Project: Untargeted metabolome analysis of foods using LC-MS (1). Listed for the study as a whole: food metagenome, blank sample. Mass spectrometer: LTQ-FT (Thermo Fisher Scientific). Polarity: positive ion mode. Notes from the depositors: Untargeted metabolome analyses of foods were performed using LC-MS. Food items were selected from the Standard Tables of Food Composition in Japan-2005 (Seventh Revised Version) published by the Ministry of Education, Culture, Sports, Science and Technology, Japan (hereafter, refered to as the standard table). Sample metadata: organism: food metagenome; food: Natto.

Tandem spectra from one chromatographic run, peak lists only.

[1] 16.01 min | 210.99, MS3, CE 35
BEGIN PEAKS
69.939, 2
125.985, 6
143.039, 2
166.983, 1
183.025, 100
END PEAKS

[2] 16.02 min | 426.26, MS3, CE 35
BEGIN PEAKS
196.152, 36
203.107, 6
224.087, 100
244.506, 2
408.440, 4
409.183, 1
END PEAKS

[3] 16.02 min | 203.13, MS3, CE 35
BEGIN PEAKS
69.965, 100
106.078, 2
116.007, 5
140.865, 4
184.978, 27
END PEAKS

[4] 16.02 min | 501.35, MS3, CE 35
BEGIN PEAKS
161.701, 1
200.007, 2
211.989, 4
246.100, 4
297.939, 1
311.015, 1
333.435, 3
342.112, 3
352.101, 3
355.284, 2
370.127, 14
371.347, 4
372.219, 1
386.508, 2
387.749, 1
400.961, 1
409.893, 20
437.651, 1
438.418, 2
455.278, 6
456.191, 21
465.276, 4
466.332, 6
471.282, 2
472.526, 2
473.604, 2
483.350, 100
484.261, 54
END PEAKS

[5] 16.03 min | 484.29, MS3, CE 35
BEGIN PEAKS
353.176, 2
371.107, 28
420.350, 1
438.257, 9
439.305, 2
448.268, 4
456.215, 100
466.237, 17
END PEAKS

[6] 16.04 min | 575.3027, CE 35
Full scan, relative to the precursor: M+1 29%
BEGIN PEAKS
199.090, 1
217.005, 10
227.051, 4
234.168, 6
312.247, 2
313.179, 5
330.174, 3
331.163, 25
332.149, 2
342.196, 7
349.136, 34
398.268, 2
415.385, 3
425.253, 8
443.209, 82
444.277, 2
462.338, 3
539.274, 6
540.318, 4
557.301, 100
558.378, 20
END PEAKS

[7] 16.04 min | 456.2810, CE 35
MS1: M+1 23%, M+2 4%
BEGIN PEAKS
146.995, 2
227.152, 3
244.137, 100
END PEAKS

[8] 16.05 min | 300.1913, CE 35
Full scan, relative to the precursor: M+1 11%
BEGIN PEAKS
183.104, 13
187.062, 100
211.055, 70
282.178, 4
END PEAKS

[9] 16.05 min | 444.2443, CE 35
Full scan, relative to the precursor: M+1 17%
BEGIN PEAKS
197.133, 3
203.054, 64
214.072, 10
218.094, 2
224.066, 5
225.058, 2
230.245, 1
239.111, 1
242.113, 35
245.219, 4
246.184, 2
298.295, 1
322.217, 2
325.240, 1
339.887, 1
409.298, 4
426.254, 100
427.220, 61
434.436, 3
435.417, 8
END PEAKS

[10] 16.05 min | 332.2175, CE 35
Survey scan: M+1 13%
BEGIN PEAKS
148.003, 3
156.138, 1
185.067, 15
213.116, 100
215.235, 2
219.130, 3
243.111, 54
314.205, 72
315.191, 2
322.653, 8
END PEAKS

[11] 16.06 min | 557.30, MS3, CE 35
BEGIN PEAKS
198.987, 1
216.054, 1
217.170, 3
226.259, 4
227.134, 4
241.884, 1
244.092, 4
258.273, 2
285.219, 5
313.199, 4
314.226, 2
331.162, 100
342.332, 2
425.544, 1
426.259, 4
443.768, 6
444.410, 5
454.317, 4
472.343, 2
511.048, 1
529.300, 1
539.233, 12
540.405, 14
END PEAKS

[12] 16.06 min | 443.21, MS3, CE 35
BEGIN PEAKS
130.015, 5
171.095, 2
181.925, 1
187.247, 2
199.053, 10
200.226, 2
217.137, 100
227.074, 16
239.201, 1
273.225, 1
295.223, 1
310.039, 1
328.611, 1
330.154, 24
340.318, 2
342.240, 27
358.428, 1
397.335, 2
398.235, 2
399.345, 2
415.242, 5
425.272, 25
END PEAKS
